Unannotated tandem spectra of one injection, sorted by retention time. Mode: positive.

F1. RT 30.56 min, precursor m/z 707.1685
320.304,13  357.259,10  413.972,6  429.436,7  450.435,6  451.136,14  453.316,11  483.238,5  488.127,7  493.411,11  518.535,5  542.341,8  550.150,6  558.865,6  570.656,6  574.283,5  586.776,17  587.317,12  635.035,5  638.663,23  646.176,25  647.364,100  648.704,11  649.868,5  661.878,12  663.274,18  664.407,6  688.592,9

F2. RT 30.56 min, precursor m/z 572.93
316.933,24  317.983,16  318.953,100  359.911,2  406.366,3  436.783,5  445.118,3  486.333,5  487.143,3  489.037,4  512.715,2  513.732,8  515.438,6  516.334,2  526.403,2  544.997,3  553.850,5  555.229,5

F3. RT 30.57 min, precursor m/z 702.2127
267.014,62  280.919,58  340.869,28  343.307,41  355.059,40  356.081,40  371.972,39  373.063,36  429.100,100  429.806,35  430.943,45  447.051,62  488.763,30  519.470,31  520.905,41  531.023,43  533.201,28  617.973,40  619.432,76  643.412,84  644.182,84  645.812,27  667.920,47  668.781,59  675.244,32  685.550,50  686.180,61  687.276,56

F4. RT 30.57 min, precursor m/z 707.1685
338.994,14  368.699,5  379.317,6  400.372,4  454.532,15  472.924,6  504.525,11  510.409,11  529.289,5  540.907,7  548.314,6  572.640,7  589.553,9  591.112,6  592.974,8  607.252,15  608.663,7  623.226,9  624.723,17  626.240,25  640.802,8  648.684,15  649.506,61  650.980,8  663.424,100  664.301,7  672.961,8  690.222,14

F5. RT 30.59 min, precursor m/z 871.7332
319.223,9  319.885,9  321.212,14  581.459,5  613.332,21  614.441,100  615.486,13  639.377,11  659.500,8  703.366,7  705.831,8  734.635,13  735.675,7  755.007,6  767.712,15  808.151,6  809.350,8  811.396,7  813.545,5  825.182,9  835.680,10  840.801,17  853.426,12

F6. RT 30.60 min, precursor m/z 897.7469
319.386,19  321.026,22  331.252,15  488.553,17  559.698,20  565.813,12  586.600,17  597.129,15  599.256,15  601.409,14  613.451,25  614.428,61  615.626,9  616.436,100  617.607,19  641.457,87  642.405,95  643.491,60  657.440,17  685.707,11  738.447,12  764.006,16  783.372,14  785.069,13  795.506,12  839.467,37  853.368,12  880.668,9

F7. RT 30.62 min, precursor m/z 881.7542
532.619,4  577.163,13  577.768,8  582.184,14  599.442,100  600.111,4  600.699,9  603.385,21  604.020,2  608.631,4  624.449,2  625.373,7  660.258,7  678.714,9  694.588,13  714.618,6  730.623,5  762.647,8  796.229,11  799.743,4  814.844,10  822.458,13  828.256,6  836.565,14  845.548,3

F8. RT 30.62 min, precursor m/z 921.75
319.129,11  359.286,3  362.926,5  430.739,4  535.017,7  586.473,4  638.679,14  639.491,5  683.371,3  697.099,4  739.826,4  741.699,3  755.281,6  785.344,4  801.527,9  804.875,2  815.687,4  861.498,100  885.472,4  886.567,5  903.537,6

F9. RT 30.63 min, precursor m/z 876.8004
313.200,3  474.328,4  521.094,6  527.164,16  535.542,3  563.161,4  577.521,45  578.381,12  603.484,17  604.570,11  611.457,4  637.696,8  672.608,3  678.891,9  688.861,3  697.360,4  710.395,10  757.438,17  765.288,3  809.284,10  816.923,24  817.534,100  818.136,10  831.810,11  859.280,21  860.354,7

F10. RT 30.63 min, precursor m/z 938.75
335.013,7  415.194,13  417.194,4  613.391,10  629.572,4  633.501,7  639.639,60  640.701,8  641.519,100  653.586,44  654.501,22  655.636,43  677.956,6  801.827,23  802.419,5  803.055,11  812.663,13  855.699,4  878.880,4  892.747,8  920.550,4

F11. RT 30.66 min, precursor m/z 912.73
319.141,6  367.129,6  376.327,4  488.155,5  494.655,4  513.327,4  558.740,8  598.832,4  605.757,5  613.426,91  614.523,21  615.363,52  616.294,5  616.846,8  627.401,15  641.718,9  654.543,7  655.506,100  656.403,31  750.630,8  768.883,10  776.835,6  844.403,10  850.422,12  851.590,4  868.125,4  875.915,5  894.818,4

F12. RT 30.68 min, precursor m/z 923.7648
319.367,48  321.323,28  477.088,9  559.408,9  584.851,18  622.076,13  623.305,12  625.756,4  627.251,17  628.488,5  639.429,79  640.570,16  641.600,100  642.470,23  645.496,4  653.545,12  667.249,23  748.447,7  771.739,10  804.872,6  856.570,11  863.530,14  864.351,22  877.516,9  878.275,4  890.503,10  906.205,5  910.507,12

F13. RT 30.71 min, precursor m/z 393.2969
226.183,5  236.791,2  256.931,3  280.091,3  281.150,100  310.299,4  313.965,2  327.141,2  347.980,4  365.290,2  375.027,8  376.336,6  379.173,3

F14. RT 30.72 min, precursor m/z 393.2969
159.116,10  168.185,20  168.948,9  219.215,7  222.919,9  225.960,9  239.157,18  244.295,11  248.160,10  256.257,14  258.206,14  273.251,10  281.070,100  281.705,21  282.285,95  283.303,8  284.200,12  311.248,10  312.083,63  313.912,11  324.142,39  349.276,10  350.125,10  352.071,12  357.979,42  359.412,11  376.161,94  377.341,46

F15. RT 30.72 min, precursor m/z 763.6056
393.326,50  438.063,4  481.311,6  499.263,4  505.491,4  507.291,5  552.249,4  583.489,16  599.996,5  617.155,6  645.535,9  655.675,6  656.562,7  676.465,6  680.266,5  683.587,6  686.067,7  694.407,10  695.697,10  703.320,100  703.871,22  704.610,23  710.308,7  717.405,4  719.500,13  735.402,5  736.598,4  745.357,28

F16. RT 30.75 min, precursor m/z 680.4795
328.255,24  346.248,33  375.367,27  410.034,33  419.450,30  443.950,22  452.290,60  476.530,25  495.280,49  506.509,43  544.163,25  552.582,36  560.203,100  562.670,54  581.349,30  584.256,30  595.305,36  598.251,33  598.895,27  617.735,37  619.471,52  620.649,76  622.329,28  635.722,29  649.890,90  661.677,90  662.899,58  663.417,94

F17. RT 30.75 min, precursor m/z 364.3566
137.137,7  168.116,17  184.155,5  191.073,9  210.221,8  220.259,4  224.126,9  228.041,8  230.932,6  247.256,12  249.227,8  254.276,7  264.990,5  279.074,6  280.142,8  282.255,100  291.293,7  294.090,6  296.881,6  304.239,5  305.112,7  308.228,7  318.961,14  320.050,4  323.195,9  346.248,30  347.327,15  348.157,14

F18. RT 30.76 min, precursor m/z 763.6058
283.279,16  393.355,100  394.335,33  432.291,33  512.698,16  526.371,11  543.205,13  550.654,24  594.578,22  597.310,41  603.539,27  604.584,18  627.888,42  628.756,17  644.715,24  646.721,23  647.261,17  648.540,26  656.358,35  657.845,55  669.074,12  696.980,29  704.404,85  705.310,40  706.997,12  710.166,13  711.245,49  728.878,41

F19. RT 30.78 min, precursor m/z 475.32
179.047,6  235.209,6  308.063,4  337.327,5  349.071,5  357.223,16  362.069,6  387.065,7  392.133,25  393.996,17  407.137,20  414.454,23  415.365,36  416.725,10  418.113,6  419.093,5  429.153,8  430.325,18  431.271,11  432.065,26  433.192,20  439.656,6  447.263,4  457.345,100  458.354,20

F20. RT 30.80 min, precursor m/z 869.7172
319.215,63  320.392,5  468.136,5  493.396,6  514.575,3  544.148,5  551.650,5  599.674,6  609.313,6  613.314,100  614.576,14  620.414,4  658.867,5  664.338,6  681.967,15  690.315,7  718.737,5  719.899,5  734.577,7  760.115,5  764.363,6  793.560,8  796.117,5  810.206,12  812.573,3  834.612,5  836.547,3  852.042,9

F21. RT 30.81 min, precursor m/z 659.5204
268.140,9  306.995,15  319.208,15  321.159,27  357.278,13  381.150,17  432.977,9  473.179,16  491.404,10  492.389,14  518.242,13  519.609,13  522.630,30  545.022,14  547.418,25  575.274,16  577.289,9  590.812,100  591.494,41  599.167,18  600.401,22  601.356,39  603.092,18  613.180,10  614.314,16  623.089,17  624.504,15  641.338,20

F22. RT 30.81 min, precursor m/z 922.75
319.305,13  319.905,11  394.419,2  557.999,2  569.242,2  572.910,2  603.389,6  625.537,3  626.590,6  639.463,100  757.532,2  807.056,7  823.507,3  838.365,3  854.031,4  854.678,8  860.657,5  861.554,8  862.535,19  866.701,3  886.314,4

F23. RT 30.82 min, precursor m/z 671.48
301.320,5  319.279,43  333.146,8  347.150,10  361.241,5  365.215,8  373.381,6  375.140,24  393.241,6  462.987,5  509.237,100  509.795,11  510.303,8  534.793,10  583.510,6  589.327,6  590.383,6  597.660,11  599.146,5  602.745,8  603.411,8  625.289,11  627.522,10  640.815,5  652.582,5  653.514,23  654.241,5  657.542,9

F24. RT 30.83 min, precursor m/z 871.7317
321.345,21  368.114,5  504.254,8  517.382,6  551.755,6  573.371,4  592.708,4  613.448,7  615.458,100  616.076,3  616.601,16  619.365,2  649.427,5  662.729,6  736.063,4  736.899,15  763.913,4  794.598,5  804.274,8  808.867,15  812.377,21  826.153,9  853.892,4

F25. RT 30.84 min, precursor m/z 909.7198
319.146,3  586.219,3  599.544,5  613.465,100  614.408,4  625.508,6  627.600,9  646.576,4  653.467,52  654.416,9  737.886,3  748.096,2  774.531,8  830.201,2  850.410,11

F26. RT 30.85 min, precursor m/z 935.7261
303.156,7  359.180,18  382.346,6  530.414,11  566.180,10  605.785,8  638.444,20  640.802,12  650.585,15  697.150,11  698.987,9  815.420,26  820.553,13  871.347,11  874.782,9  875.545,100  879.762,9  917.548,17

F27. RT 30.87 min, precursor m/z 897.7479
319.185,17  320.188,8  321.331,14  479.366,2  482.462,8  503.916,3  575.476,3  578.082,3  590.300,4  597.617,3  599.388,3  613.073,7  613.599,23  614.387,6  615.337,33  616.083,13  626.716,3  640.430,3  641.524,100  642.520,7  694.271,3  730.828,5  761.888,4  782.680,2  821.585,4  829.799,7  839.408,3  880.514,4

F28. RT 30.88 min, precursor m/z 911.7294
333.285,11  356.920,4  489.493,13  526.307,8  570.368,4  601.369,5  613.556,29  614.650,100  615.509,15  625.535,7  626.395,9  627.462,11  642.173,7  647.189,15  653.567,13  654.725,39  655.657,23  731.726,10  736.061,8  774.615,6  779.805,9  794.916,8  826.309,14  849.614,7  876.532,5  893.506,11

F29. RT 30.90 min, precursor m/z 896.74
318.330,4  319.156,54  376.988,3  562.428,4  564.842,3  613.420,69  621.633,6  630.797,6  639.513,100  692.585,3  776.487,9  785.373,9  821.433,5  828.058,4  838.483,9  849.591,6  850.408,3  851.903,4  873.366,3

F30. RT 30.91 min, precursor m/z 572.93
316.938,23  317.935,24  318.930,100  365.083,2  379.227,2  406.276,2  460.911,2  504.867,5  515.335,2  554.342,7  555.393,6

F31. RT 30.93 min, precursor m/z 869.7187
375.031,5  466.786,10  516.500,2  571.213,25  575.167,3  592.382,5  613.333,33  614.527,100  615.524,33  634.462,9  637.579,14  697.369,38  733.287,9  735.200,17  751.542,8  755.323,27  769.457,47  789.167,3  791.666,18  802.872,13  803.568,46  809.499,25  811.471,18  815.757,10  818.439,29

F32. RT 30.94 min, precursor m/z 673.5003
265.221,13  319.202,73  320.342,14  352.839,11  375.247,100  376.429,35  377.318,37  417.236,16  447.081,15  458.480,11  475.293,29  493.243,15  498.566,17  504.561,15  511.110,42  571.484,10  573.457,20  583.477,19  586.770,21  605.969,36  612.641,12  613.481,14  615.330,31  627.142,11  636.879,19  654.693,16  655.340,11  655.961,26

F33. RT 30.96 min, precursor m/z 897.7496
289.063,21  319.070,22  321.258,38  491.067,20  581.496,18  589.951,9  593.541,18  613.557,43  614.447,20  615.664,53  616.577,90  629.809,14  641.600,65  642.352,100  643.582,14  669.407,16  717.440,23  731.674,13  763.110,36  817.490,15  825.180,11  830.728,12  843.355,14  852.684,36  855.537,23  856.258,10  863.880,46  881.526,35

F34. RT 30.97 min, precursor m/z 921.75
319.321,8  430.795,2  482.223,8  507.425,9  571.217,9  639.542,18  666.958,8  741.514,6  769.026,2  801.505,18  802.124,10  805.551,6  852.641,12  860.955,4  861.484,100  862.101,3  875.410,10  903.372,23

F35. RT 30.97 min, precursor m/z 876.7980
374.946,4  395.862,2  477.365,4  495.399,8  509.368,6  535.278,2  543.288,5  573.363,5  577.495,26  595.538,12  617.200,5  622.888,3  627.734,6  637.248,4  649.122,2  697.575,12  698.321,7  709.508,7  749.524,3  757.453,30  797.388,2  817.429,100  818.909,5  827.627,4  831.949,6  833.735,7  859.617,12  860.535,3

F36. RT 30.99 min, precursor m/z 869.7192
413.283,30  533.279,5  585.090,10  591.310,13  613.396,100  613.916,20  635.309,11  645.586,8  733.445,6  758.462,28  767.853,9  784.790,12  807.199,6  809.408,21  811.562,12  829.594,19  832.677,6  839.842,5

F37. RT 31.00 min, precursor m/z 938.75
375.303,7  445.782,4  499.040,4  639.405,24  640.119,8  641.579,62  645.364,27  653.677,44  654.363,6  655.431,100  656.033,7  718.448,5  767.884,4  818.611,4  822.467,10  853.075,6  870.616,4  878.572,10  880.754,10  906.612,4  919.983,6

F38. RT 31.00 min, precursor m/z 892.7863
262.991,5  447.499,5  458.679,5  593.287,4  599.296,3  619.463,2  620.403,7  652.593,6  720.619,3  725.350,7  773.458,9  782.463,7  817.531,5  833.630,100  835.226,5  865.368,2  876.197,5

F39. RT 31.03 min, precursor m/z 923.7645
319.249,32  321.037,3  325.087,4  379.838,5  426.301,3  431.142,5  625.670,5  627.311,14  629.715,3  639.575,54  640.444,9  641.509,100  642.386,9  649.443,11  653.118,5  700.534,5  781.631,3  788.623,5  806.367,4  809.730,7  838.577,6  840.716,3  843.617,14  864.364,20  866.002,4  866.583,8

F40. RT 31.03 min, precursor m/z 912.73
335.287,5  352.432,7  529.997,13  540.862,10  578.681,9  594.741,6  613.458,88  614.653,29  615.380,100  616.234,7  616.795,8  629.304,13  654.448,8  655.090,34  655.615,99  656.693,12  736.162,4  782.508,6  809.442,2  830.577,10  837.803,3  844.617,7  851.636,12  854.229,11  865.695,6  866.602,6  868.620,5  894.554,10

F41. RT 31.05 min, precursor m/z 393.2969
126.954,2  164.927,2  180.984,3  224.058,5  256.897,4  269.153,2  281.126,100  296.323,2  309.007,3  310.211,3  311.938,3  352.323,3  363.132,2  376.191,5

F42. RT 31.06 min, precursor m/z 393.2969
152.075,8  206.814,7  214.148,12  215.977,11  242.089,8  252.905,8  258.856,9  266.329,7  267.321,13  275.125,7  281.083,100  282.196,70  286.301,10  288.060,9  291.014,9  297.099,7  312.289,10  313.324,8  323.330,10  326.200,23  333.342,9  349.185,12  350.331,13  352.251,16  363.983,11  373.136,11  376.212,36  377.277,7

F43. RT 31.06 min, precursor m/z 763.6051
260.149,8  356.948,5  392.927,16  393.452,100  507.578,10  547.491,6  549.294,5  553.610,12  564.203,6  567.382,12  596.242,9  601.116,17  602.593,15  633.484,8  637.095,24  643.174,13  643.780,24  645.342,7  655.314,29  656.289,11  685.254,5  694.452,5  703.240,67  703.776,9  717.166,26  729.553,20  731.445,5  745.522,40

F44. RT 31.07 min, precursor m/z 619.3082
207.806,3  254.057,3  283.340,2  364.967,4  365.817,2  369.321,2  371.065,3  475.390,2  499.373,100  500.558,12  515.172,4  523.702,3  537.335,2  539.306,9  541.862,2  550.953,3  557.167,4  559.351,6  573.005,7  575.802,4  583.014,3  600.477,3

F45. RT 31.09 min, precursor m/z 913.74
305.313,13  319.327,10  320.087,27  333.222,16  335.247,15  336.379,14  513.447,25  515.294,74  577.743,12  601.189,14  603.467,9  613.324,17  614.571,45  615.537,67  616.444,18  627.590,13  630.739,9  642.320,9  656.560,100  657.444,13  685.642,18  728.788,15  793.504,14  795.581,19  807.327,23  853.991,7  867.445,20  899.496,9

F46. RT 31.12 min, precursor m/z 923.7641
515.653,7  541.890,12  553.303,13  603.263,15  624.348,10  639.565,62  640.150,11  640.678,100  641.619,42  653.707,8  667.838,8  701.018,12  721.493,15  733.479,23  741.274,15  787.537,28  803.150,21  806.925,12  841.559,10  863.440,56  905.077,12

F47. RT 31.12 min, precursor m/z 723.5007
228.127,18  395.246,15  412.891,10  413.410,47  439.135,21  461.234,10  469.414,22  495.383,13  523.287,11  543.698,22  545.603,16  553.885,17  555.379,19  569.321,10  574.865,7  595.300,12  596.924,12  605.371,6  607.477,17  608.149,13  655.081,13  663.520,100  665.489,10  677.413,17  679.669,8  695.531,10  705.526,10  706.448,13

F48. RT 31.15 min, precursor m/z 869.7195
299.319,5  319.186,74  462.551,3  495.445,5  559.477,11  573.310,7  574.727,5  587.388,6  594.652,6  598.847,6  613.355,100  614.715,5  692.372,7  697.502,3  698.528,6  714.495,4  735.043,10  753.326,7  764.415,6  768.505,6  784.044,9  802.180,6  802.967,2  807.612,7  812.456,39  824.163,10  838.943,4  852.962,13

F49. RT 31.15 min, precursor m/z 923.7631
282.988,13  319.270,12  320.182,21  354.828,15  366.279,5  452.895,17  487.402,11  604.554,5  622.982,15  626.524,5  628.298,19  629.617,5  630.593,23  640.532,55  641.583,92  642.362,100  642.946,58  649.030,14  667.675,22  668.595,26  743.450,10  799.708,8  805.164,19  809.865,4  861.671,16  865.483,43  878.785,7  879.810,15

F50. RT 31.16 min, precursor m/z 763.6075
280.896,10  329.386,11  339.249,11  393.435,59  394.238,46  485.369,12  491.362,19  510.081,23  525.599,11  537.981,16  541.365,22  585.592,14  601.207,19  602.659,15  620.239,13  644.399,39  645.422,24  648.867,16  655.006,10  655.898,24  658.142,13  693.722,13  695.912,21  703.476,41  704.350,100  705.400,11  718.428,12  746.600,12

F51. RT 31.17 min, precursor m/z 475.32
293.033,7  321.085,9  324.191,11  332.292,10  357.138,11  370.156,8  392.251,20  393.224,24  394.369,7  406.651,7  407.234,8  414.312,21  415.233,23  416.501,7  417.326,9  419.452,9  429.094,14  439.133,6  440.447,9  457.301,100  458.179,25  458.950,9

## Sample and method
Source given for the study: sea water
Mass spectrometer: TSQ Vantage (Thermo Scientific)
Material: surface seawater
Method: reverse phase LC, TSQ Vantage SRM, ESI
Setting: coastal bay, surface water
Title: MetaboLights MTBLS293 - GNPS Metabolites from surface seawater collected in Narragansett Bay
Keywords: sea water
